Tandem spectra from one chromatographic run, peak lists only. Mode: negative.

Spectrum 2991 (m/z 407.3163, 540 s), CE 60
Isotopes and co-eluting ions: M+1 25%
masses: [54.358, 66.063, 67.238, 75.554, 78.438, 92.343, 118.947, 166.526]
heights: [0.181, 0.198, 0.193, 0.219, 0.223, 1.000, 0.224, 0.237]

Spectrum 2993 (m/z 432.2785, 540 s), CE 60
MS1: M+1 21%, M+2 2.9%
masses: [67.889, 79.956, 89.005, 107.016, 129.169, 274.963, 339.955]
heights: [0.695, 0.727, 0.919, 1.000, 0.782, 0.956, 0.767]

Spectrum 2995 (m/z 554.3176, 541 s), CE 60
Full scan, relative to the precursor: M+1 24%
masses: [54.076, 61.932, 61.987, 67.985, 122.864, 199.230, 286.996, 355.839]
heights: [0.036, 0.038, 1.000, 0.036, 0.039, 0.036, 0.051, 0.041]

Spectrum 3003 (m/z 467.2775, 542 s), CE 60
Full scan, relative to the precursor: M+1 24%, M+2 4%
masses: [78.958, 96.959, 96.968, 152.995]
heights: [1.000, 0.038, 0.034, 0.034]

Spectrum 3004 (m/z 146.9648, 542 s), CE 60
masses: [58.957, 61.987, 87.924, 92.344]
heights: [0.020, 1.000, 0.042, 0.015]

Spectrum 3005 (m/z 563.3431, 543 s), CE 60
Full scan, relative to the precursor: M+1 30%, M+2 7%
masses: [65.998, 66.002, 78.957, 103.057, 284.056, 521.216, 521.289]
heights: [0.601, 0.662, 0.573, 0.677, 0.685, 1.000, 0.931]

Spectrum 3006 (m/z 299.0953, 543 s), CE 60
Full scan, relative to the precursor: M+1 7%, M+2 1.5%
masses: [61.030, 99.924, 100.931, 115.919, 116.927]
heights: [0.035, 1.000, 0.038, 0.063, 0.946]

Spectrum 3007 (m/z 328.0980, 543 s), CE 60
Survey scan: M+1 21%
masses: [57.008, 64.877, 92.342, 99.924, 125.728, 180.151, 313.504]
heights: [0.042, 0.047, 0.108, 1.000, 0.048, 0.057, 0.058]

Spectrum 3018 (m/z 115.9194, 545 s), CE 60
masses: [97.930, 99.924, 100.924, 115.919]
heights: [0.012, 1.000, 0.041, 0.109]

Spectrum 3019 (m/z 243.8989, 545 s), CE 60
masses: [61.987, 89.924, 119.922]
heights: [1.000, 0.014, 0.020]

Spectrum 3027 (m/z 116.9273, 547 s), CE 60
masses: [99.924, 100.924, 116.927]
heights: [1.000, 0.117, 0.121]

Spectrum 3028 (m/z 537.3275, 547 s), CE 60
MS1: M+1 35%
masses: [78.957, 79.956, 95.951, 96.009, 96.959, 104.056, 212.129, 402.289]
heights: [0.552, 0.625, 1.000, 0.472, 0.574, 0.639, 0.591, 0.678]

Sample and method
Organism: Rattus norvegicus
Instrument: Thermo Q Exactive Orbitrap
Preparation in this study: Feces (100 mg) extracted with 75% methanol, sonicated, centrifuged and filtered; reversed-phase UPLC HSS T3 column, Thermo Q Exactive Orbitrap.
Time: 2 weeks
Material: feces
Dose: 100 mg/kg body weight
Health: CCl4-induced liver fibrosis
Run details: sample source: Sily
Study: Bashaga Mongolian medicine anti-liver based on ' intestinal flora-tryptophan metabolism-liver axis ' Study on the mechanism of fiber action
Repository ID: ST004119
